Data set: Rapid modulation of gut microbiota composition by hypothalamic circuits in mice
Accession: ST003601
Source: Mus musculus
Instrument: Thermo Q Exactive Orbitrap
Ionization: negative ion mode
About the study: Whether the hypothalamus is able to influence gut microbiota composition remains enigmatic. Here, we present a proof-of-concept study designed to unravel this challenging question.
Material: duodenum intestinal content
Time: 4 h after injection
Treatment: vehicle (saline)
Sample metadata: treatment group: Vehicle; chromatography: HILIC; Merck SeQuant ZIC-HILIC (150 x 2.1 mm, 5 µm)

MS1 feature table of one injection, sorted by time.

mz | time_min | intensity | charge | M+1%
136.036 | 21.31 | 4.3e4 | - | -
91.028 | 21.36 | 4.0e5 | - | -
90.982 | 21.36 | 2.6e5 | - | -
213.911 | 21.36 | 6.6e4 | - | -
148.045 | 21.36 | 5.1e4 | - | -
185.846 | 21.36 | 3.7e4 | - | -
394.891 | 21.36 | 3.5e4 | - | -
259.816 | 21.36 | 3.3e4 | - | -
224.041 | 21.36 | 3.3e4 | - | -
239.904 | 21.36 | 2.8e4 | - | -
192.034 | 21.36 | 2.8e4 | - | -
191.863 | 21.36 | 2.7e4 | - | -
187.942 | 21.36 | 2.7e4 | - | -
68.996 | 21.41 | 3.6e5 | - | -
123.063 | 21.41 | 4.7e4 | - | -
171.987 | 21.41 | 3.8e4 | - | -
124.042 | 21.41 | 3.5e4 | - | -
256.937 | 21.41 | 3.3e4 | - | -
316.948 | 21.41 | 3.2e4 | - | -
90.981 | 21.47 | 4.1e5 | - | -
92.035 | 21.47 | 1.0e5 | - | -
238.859 | 21.47 | 3.4e4 | - | -
163.930 | 21.47 | 3.0e4 | - | -
159.966 | 21.47 | 2.6e4 | - | -
159.067 | 21.52 | 4.6e4 | - | -
88.989 | 21.52 | 4.4e4 | - | -
264.934 | 21.52 | 4.1e4 | - | -
148.981 | 21.52 | 3.1e4 | - | -
160.898 | 21.52 | 2.8e4 | - | -
173.966 | 21.52 | 2.4e4 | - | -
453.303 | 21.52 | 2.3e4 | - | -
228.999 | 21.57 | 1.8e5 | - | -
343.894 | 21.57 | 4.9e4 | - | -
292.986 | 21.57 | 4.2e4 | - | -
135.972 | 21.57 | 3.9e4 | - | -
172.831 | 21.57 | 3.0e4 | - | -
116.908 | 21.63 | 5.6e4 | - | -
154.997 | 21.63 | 2.9e4 | - | -
400.279 | 21.68 | 3.3e4 | - | -
214.954 | 21.68 | 3.3e4 | - | -
311.223 | 21.68 | 3.3e4 | - | -
401.291 | 21.68 | 2.9e4 | - | -
68.996 | 21.74 | 3.6e5 | - | -
118.024 | 21.74 | 5.0e4 | - | -
74.025 | 21.74 | 2.7e4 | - | -
87.009 | 21.79 | 4.5e5 | - | -
236.954 | 21.79 | 5.5e4 | - | -
183.000 | 21.79 | 4.2e4 | - | -
172.099 | 21.79 | 3.1e4 | - | -
209.920 | 21.84 | 4.9e4 | - | -
315.833 | 21.84 | 4.2e4 | - | -
91.028 | 21.90 | 2.7e5 | - | -
182.981 | 21.90 | 8.0e4 | - | -
194.083 | 21.90 | 4.5e4 | - | -
102.950 | 21.90 | 3.9e4 | - | -
127.941 | 21.90 | 3.0e4 | - | -
217.992 | 21.90 | 2.4e4 | - | -
145.063 | 21.95 | 1.5e5 | - | -
117.057 | 21.95 | 8.0e4 | - | -
155.047 | 21.95 | 4.9e4 | - | -
61.990 | 21.95 | 4.4e4 | - | -
144.925 | 21.95 | 4.3e4 | - | -
302.942 | 21.95 | 3.8e4 | - | -
171.007 | 21.95 | 3.2e4 | - | -
254.015 | 21.95 | 2.9e4 | - | -
122.026 | 22.00 | 1.4e5 | - | -
182.998 | 22.00 | 1.1e5 | - | -
91.014 | 22.00 | 1.0e5 | - | -
82.947 | 22.00 | 5.8e4 | - | -
165.837 | 22.00 | 4.5e4 | - | -
172.942 | 22.00 | 4.3e4 | - | -
131.047 | 22.00 | 4.0e4 | - | -
163.930 | 22.06 | 3.8e4 | - | -
196.948 | 22.06 | 3.0e4 | - | -
91.014 | 22.11 | 1.2e5 | - | -
129.032 | 22.11 | 4.5e4 | - | -
147.031 | 22.11 | 3.1e4 | - | -
289.902 | 22.16 | 3.5e4 | - | -
328.904 | 22.16 | 2.7e4 | - | -
326.903 | 22.22 | 8.3e4 | - | -
146.029 | 22.22 | 3.7e4 | - | -
193.036 | 22.22 | 3.1e4 | - | -
185.013 | 22.22 | 2.2e4 | - | -
91.028 | 22.27 | 1.6e5 | - | -
216.884 | 22.27 | 3.8e4 | - | -
157.972 | 22.27 | 2.8e4 | - | -
170.885 | 22.32 | 4.3e4 | - | -
173.094 | 22.32 | 2.5e4 | - | -
68.996 | 22.38 | 3.8e5 | - | -
84.944 | 22.38 | 6.3e4 | - | -
170.945 | 22.38 | 5.4e4 | - | -
187.110 | 22.38 | 4.0e4 | - | -
236.005 | 22.38 | 3.6e4 | - | -
118.006 | 22.38 | 2.9e4 | - | -
91.027 | 22.43 | 3.9e5 | - | -
136.036 | 22.43 | 2.6e4 | - | -
142.997 | 22.48 | 4.8e4 | - | -
92.929 | 22.54 | 6.0e4 | - | -
178.921 | 22.54 | 5.8e4 | - | -
183.849 | 22.54 | 5.1e4 | - | -
140.037 | 22.54 | 3.8e4 | - | -
292.896 | 22.54 | 3.7e4 | - | -
175.982 | 22.54 | 2.8e4 | - | -
94.012 | 22.59 | 8.1e4 | - | -
187.853 | 22.65 | 6.1e4 | - | -
90.985 | 22.65 | 5.7e4 | - | -
159.987 | 22.65 | 5.5e4 | - | -
210.868 | 22.65 | 5.4e4 | - | -
155.047 | 22.65 | 5.3e4 | - | -
453.305 | 22.65 | 3.1e4 | - | -
190.929 | 22.70 | 8.3e5 | - | -
146.940 | 22.70 | 2.6e5 | - | -
90.982 | 22.70 | 2.6e5 | - | -
207.919 | 22.70 | 2.0e5 | - | -
275.906 | 22.70 | 8.6e4 | - | -
84.944 | 22.70 | 5.5e4 | - | -
136.911 | 22.70 | 5.5e4 | - | -
88.989 | 22.70 | 4.7e4 | - | -
195.906 | 22.70 | 3.5e4 | - | -
129.057 | 22.75 | 2.9e5 | - | -
248.887 | 22.75 | 5.6e4 | - | -
217.878 | 22.75 | 5.1e4 | - | -
213.917 | 22.75 | 4.9e4 | - | -
216.885 | 22.75 | 4.2e4 | - | -
241.916 | 22.75 | 3.9e4 | - | -
90.993 | 22.81 | 1.5e5 | - | -
188.934 | 22.81 | 6.6e4 | - | -
194.083 | 22.81 | 5.0e4 | - | -
256.937 | 22.81 | 3.7e4 | - | -
144.046 | 22.81 | 2.9e4 | - | -
182.999 | 22.86 | 8.7e4 | - | -
401.291 | 22.86 | 4.0e4 | - | -
258.916 | 22.91 | 1.8e5 | - | -
188.950 | 22.91 | 1.1e5 | - | -
92.011 | 22.91 | 1.0e5 | - | -
102.950 | 22.91 | 3.9e4 | - | -
283.264 | 22.91 | 3.7e4 | - | -
183.005 | 22.91 | 2.4e4 | - | -
83.026 | 22.97 | 1.7e5 | - | -
248.960 | 22.97 | 1.0e5 | - | -
143.072 | 23.02 | 4.3e4 | - | -
171.987 | 23.02 | 4.2e4 | - | -
144.068 | 23.07 | 5.1e4 | - | -
191.863 | 23.07 | 4.2e4 | - | -
90.981 | 23.13 | 4.0e5 | - | -
181.939 | 23.13 | 5.4e4 | - | -
316.921 | 23.13 | 5.1e4 | - | -
187.872 | 23.13 | 4.3e4 | - | -
191.929 | 23.13 | 3.5e4 | - | -
165.837 | 23.13 | 3.1e4 | - | -
264.934 | 23.13 | 2.9e4 | - | -
214.891 | 23.13 | 2.7e4 | - | -
123.063 | 23.13 | 2.4e4 | - | -
131.073 | 23.23 | 1.1e5 | - | -
225.000 | 23.23 | 9.1e4 | - | -
107.995 | 23.23 | 5.5e4 | - | -
346.056 | 23.23 | 4.5e4 | - | -
206.922 | 23.23 | 4.0e4 | - | -
333.938 | 23.23 | 3.7e4 | - | -
259.816 | 23.23 | 3.7e4 | - | -
90.934 | 23.23 | 3.5e4 | - | -
317.830 | 23.23 | 3.3e4 | - | -
315.833 | 23.23 | 3.0e4 | - | -
316.948 | 23.23 | 2.9e4 | - | -
68.995 | 23.29 | 3.1e5 | - | -
91.028 | 23.29 | 3.1e5 | - | -
174.003 | 23.29 | 2.9e5 | - | -
257.819 | 23.29 | 1.1e5 | - | -
248.922 | 23.29 | 8.8e4 | - | -
265.950 | 23.29 | 6.7e4 | - | -
164.928 | 23.29 | 5.8e4 | - | -
159.067 | 23.29 | 5.2e4 | - | -
187.110 | 23.29 | 4.7e4 | - | -
146.029 | 23.29 | 4.2e4 | - | -
177.041 | 23.29 | 3.5e4 | - | -
187.935 | 23.29 | 3.2e4 | - | -
94.926 | 23.34 | 4.9e4 | - | -
177.907 | 23.34 | 4.3e4 | - | -
186.865 | 23.34 | 4.2e4 | - | -
241.989 | 23.34 | 3.7e4 | - | -
148.981 | 23.34 | 3.2e4 | - | -
159.966 | 23.34 | 2.9e4 | - | -
171.948 | 23.34 | 2.8e4 | - | -
91.027 | 23.40 | 4.1e5 | - | -
127.016 | 23.40 | 1.7e5 | - | -
142.983 | 23.40 | 3.5e4 | - | -
144.925 | 23.40 | 3.5e4 | - | -
780.443 | 23.40 | 2.9e4 | - | -
96.010 | 23.45 | 6.8e4 | - | -
238.932 | 23.45 | 3.0e4 | - | -
157.013 | 23.51 | 3.2e5 | - | -
130.993 | 23.51 | 4.7e4 | - | -
98.026 | 23.56 | 3.7e4 | - | -
154.997 | 23.56 | 3.5e4 | - | -
90.990 | 23.67 | 1.2e5 | - | -
103.005 | 23.67 | 4.3e4 | - | -
289.068 | 23.67 | 3.6e4 | - | -
187.099 | 23.67 | 3.5e4 | - | -
207.940 | 23.67 | 3.4e4 | - | -
206.945 | 23.67 | 2.8e4 | - | -
90.994 | 23.72 | 1.5e5 | - | -
102.935 | 23.72 | 8.6e4 | - | -
249.892 | 23.72 | 3.8e4 | - | -
388.841 | 23.72 | 2.7e4 | - | -
192.930 | 23.77 | 5.6e5 | - | -
90.982 | 23.77 | 4.1e5 | - | -
194.925 | 23.77 | 2.2e5 | - | -
226.910 | 23.77 | 2.2e5 | - | -
260.916 | 23.77 | 1.5e5 | - | -
247.892 | 23.77 | 1.2e5 | - | -
262.911 | 23.77 | 7.3e4 | - | -
270.935 | 23.77 | 7.1e4 | - | -
328.904 | 23.77 | 6.9e4 | - | -
163.915 | 23.77 | 6.1e4 | - | -
170.945 | 23.77 | 4.4e4 | - | -
159.079 | 23.77 | 3.7e4 | - | -
114.021 | 23.77 | 3.6e4 | - | -
330.899 | 23.77 | 3.2e4 | - | -
193.855 | 23.77 | 3.1e4 | - | -
197.907 | 23.77 | 2.7e4 | - | -
245.895 | 23.83 | 8.0e5 | - | -
91.028 | 23.83 | 4.1e5 | - | -
92.975 | 23.83 | 2.5e5 | - | -
146.925 | 23.83 | 2.2e5 | - | -
209.920 | 23.83 | 1.8e5 | - | -
216.882 | 23.83 | 1.3e5 | - | -
136.896 | 23.83 | 8.0e4 | - | -
277.906 | 23.83 | 7.2e4 | - | -
190.950 | 23.83 | 6.7e4 | - | -
193.036 | 23.83 | 4.6e4 | - | -
182.901 | 23.83 | 4.3e4 | - | -
235.926 | 23.83 | 4.3e4 | - | -
129.032 | 23.83 | 3.6e4 | - | -
68.996 | 23.88 | 3.6e5 | - | -
148.920 | 23.88 | 1.2e5 | - | -
228.905 | 23.88 | 8.6e4 | - | -
182.920 | 23.88 | 4.9e4 | - | -
325.239 | 23.88 | 3.7e4 | - | -
294.896 | 23.88 | 3.6e4 | - | -
245.902 | 23.88 | 3.5e4 | - | -
180.068 | 23.88 | 3.1e4 | - | -
272.931 | 23.88 | 2.1e4 | - | -
211.914 | 23.93 | 1.3e5 | - | -
244.986 | 23.93 | 3.0e4 | - | -
316.948 | 23.93 | 2.9e4 | - | -
259.933 | 23.93 | 2.8e4 | - | -
144.068 | 23.99 | 3.9e4 | - | -
295.228 | 24.04 | 3.8e4 | - | -
75.009 | 24.09 | 4.3e5 | - | -
82.947 | 24.09 | 7.3e4 | - | -
345.894 | 24.09 | 3.8e4 | - | -
162.057 | 24.09 | 3.5e4 | - | -
182.997 | 24.15 | 9.9e4 | - | -
196.922 | 24.15 | 5.6e4 | - | -
91.022 | 24.15 | 5.5e4 | - | -
313.098 | 24.15 | 3.6e4 | - | -
241.916 | 24.15 | 2.6e4 | - | -
164.928 | 24.15 | 2.2e4 | - | -
102.021 | 24.20 | 5.6e4 | - | -
148.940 | 24.20 | 5.5e4 | - | -
343.894 | 24.20 | 4.2e4 | - | -
165.838 | 24.20 | 2.7e4 | - | -
124.042 | 24.25 | 3.1e4 | - | -
224.041 | 24.25 | 2.9e4 | - | -
90.991 | 24.31 | 9.1e4 | - | -
116.908 | 24.31 | 4.8e4 | - | -
172.942 | 24.31 | 3.4e4 | - | -
144.046 | 24.31 | 3.1e4 | - | -
147.971 | 24.31 | 3.1e4 | - | -
127.041 | 24.31 | 2.8e4 | - | -
238.932 | 24.36 | 3.0e4 | - | -
121.006 | 24.36 | 2.7e4 | - | -
237.950 | 24.36 | 2.7e4 | - | -
264.934 | 24.36 | 2.4e4 | - | -
91.018 | 24.42 | 8.2e4 | - | -
91.991 | 24.42 | 7.5e4 | - | -
90.981 | 24.47 | 4.2e5 | - | -
94.973 | 24.47 | 1.2e5 | - | -
258.937 | 24.47 | 3.9e4 | - | -
188.859 | 24.47 | 3.1e4 | - | -
182.981 | 24.52 | 9.2e4 | - | -
104.036 | 24.58 | 5.7e4 | - | -
142.997 | 24.58 | 5.1e4 | - | -
219.015 | 24.58 | 5.0e4 | - | -
292.987 | 24.58 | 3.0e4 | - | -
90.990 | 24.63 | 8.2e4 | - | -
146.973 | 24.63 | 7.0e4 | - | -
88.989 | 24.63 | 5.3e4 | - | -
780.306 | 24.63 | 3.6e4 | - | -
201.125 | 24.63 | 3.1e4 | - | -
400.279 | 24.63 | 2.9e4 | - | -
68.995 | 24.68 | 3.5e5 | - | -
195.856 | 24.68 | 1.7e5 | - | -
98.026 | 24.68 | 7.7e4 | - | -
182.997 | 24.74 | 1.1e5 | - | -
171.948 | 24.74 | 2.8e4 | - | -
255.233 | 24.79 | 2.5e4 | - | -
91.029 | 24.84 | 2.5e5 | - | -
168.837 | 24.84 | 1.7e5 | - | -
193.036 | 24.84 | 5.4e4 | - | -
316.875 | 24.84 | 4.7e4 | - | -
136.036 | 24.84 | 3.5e4 | - | -
173.083 | 24.84 | 3.0e4 | - | -
197.853 | 24.90 | 1.5e5 | - | -
148.045 | 24.90 | 4.4e4 | - | -
161.877 | 24.95 | 4.5e5 | - | -
182.983 | 25.00 | 1.8e5 | - | -
451.270 | 25.00 | 3.3e4 | - | -
68.996 | 25.06 | 4.2e5 | - | -
170.834 | 25.06 | 2.4e5 | - | -
125.037 | 25.06 | 4.9e4 | - | -
164.958 | 25.06 | 4.8e4 | - | -
292.896 | 25.06 | 4.5e4 | - | -
244.897 | 25.06 | 2.8e4 | - | -
343.894 | 25.11 | 4.3e4 | - | -
183.005 | 25.11 | 3.7e4 | - | -
176.844 | 25.11 | 3.5e4 | - | -
283.264 | 25.11 | 2.7e4 | - | -
159.973 | 25.16 | 1.3e5 | - | -
174.830 | 25.16 | 5.4e4 | - | -
118.024 | 25.16 | 3.1e4 | - | -
129.032 | 25.22 | 4.0e4 | - | -
143.072 | 25.22 | 3.0e4 | - | -
182.986 | 25.27 | 2.9e5 | - | -
172.831 | 25.27 | 1.3e5 | - | -
66.010 | 25.27 | 9.3e4 | - | -
114.991 | 25.27 | 5.6e4 | - | -
127.941 | 25.27 | 4.5e4 | - | -
286.951 | 25.27 | 3.8e4 | - | -
187.871 | 25.32 | 8.3e4 | - | -
102.021 | 25.32 | 4.8e4 | - | -
183.849 | 25.32 | 4.1e4 | - | -
182.923 | 25.32 | 3.4e4 | - | -
187.853 | 25.38 | 1.0e5 | - | -
199.851 | 25.38 | 7.7e4 | - | -
125.874 | 25.38 | 5.7e4 | - | -
192.856 | 25.38 | 5.1e4 | - | -
221.903 | 25.38 | 4.4e4 | - | -
179.057 | 25.38 | 4.1e4 | - | -
146.029 | 25.38 | 3.8e4 | - | -
115.016 | 25.38 | 3.6e4 | - | -
92.011 | 25.43 | 9.7e4 | - | -
104.036 | 25.43 | 5.0e4 | - | -
154.929 | 25.43 | 4.3e4 | - | -
262.911 | 25.43 | 3.8e4 | - | -
264.934 | 25.43 | 3.0e4 | - | -
333.865 | 25.43 | 2.7e4 | - | -
183.055 | 25.43 | 2.4e4 | - | -
159.987 | 25.48 | 4.9e4 | - | -
121.006 | 25.48 | 4.4e4 | - | -
185.013 | 25.48 | 3.5e4 | - | -
196.948 | 25.48 | 3.4e4 | - | -
257.919 | 25.48 | 3.2e4 | - | -
144.047 | 25.48 | 2.8e4 | - | -
188.896 | 25.54 | 1.5e5 | - | -
240.902 | 25.54 | 1.1e5 | - | -
217.878 | 25.54 | 7.6e4 | - | -
146.961 | 25.54 | 7.6e4 | - | -
91.991 | 25.54 | 7.2e4 | - | -
235.926 | 25.54 | 5.1e4 | - | -
347.861 | 25.54 | 3.9e4 | - | -
160.880 | 25.59 | 4.0e4 | - | -
182.983 | 25.64 | 1.7e5 | - | -
241.990 | 25.64 | 4.2e4 | - | -
171.987 | 25.70 | 3.7e4 | - | -
291.899 | 25.70 | 3.5e4 | - | -
182.996 | 25.81 | 1.2e5 | - | -
66.010 | 25.86 | 1.2e5 | - | -
114.021 | 25.86 | 4.2e4 | - | -
187.099 | 25.86 | 3.9e4 | - | -
242.900 | 25.86 | 3.9e4 | - | -
417.873 | 25.86 | 3.1e4 | - | -
132.068 | 25.86 | 2.7e4 | - | -
122.896 | 25.91 | 3.1e5 | - | -
182.981 | 25.91 | 1.3e5 | - | -
159.067 | 25.91 | 7.9e4 | - | -
144.068 | 25.91 | 5.2e4 | - | -
272.912 | 25.91 | 4.7e4 | - | -
191.863 | 25.91 | 4.2e4 | - | -
184.903 | 25.91 | 3.9e4 | - | -
297.243 | 25.91 | 2.7e4 | - | -
91.027 | 25.97 | 3.5e5 | - | -
209.950 | 25.97 | 1.2e5 | - | -
157.884 | 25.97 | 1.1e5 | - | -
170.885 | 25.97 | 9.2e4 | - | -
145.951 | 25.97 | 8.3e4 | - | -
142.983 | 25.97 | 7.2e4 | - | -
346.056 | 25.97 | 4.0e4 | - | -
179.057 | 25.97 | 3.2e4 | - | -
68.996 | 26.02 | 5.2e5 | - | -
224.909 | 26.02 | 1.5e5 | - | -
187.871 | 26.02 | 1.1e5 | - | -
92.011 | 26.02 | 8.3e4 | - | -
467.301 | 26.02 | 5.8e4 | - | -
189.871 | 26.02 | 5.2e4 | - | -
94.012 | 26.02 | 5.2e4 | - | -
171.079 | 26.02 | 4.1e4 | - | -
138.861 | 26.02 | 3.9e4 | - | -
123.063 | 26.02 | 3.4e4 | - | -
196.921 | 26.02 | 2.8e4 | - | -
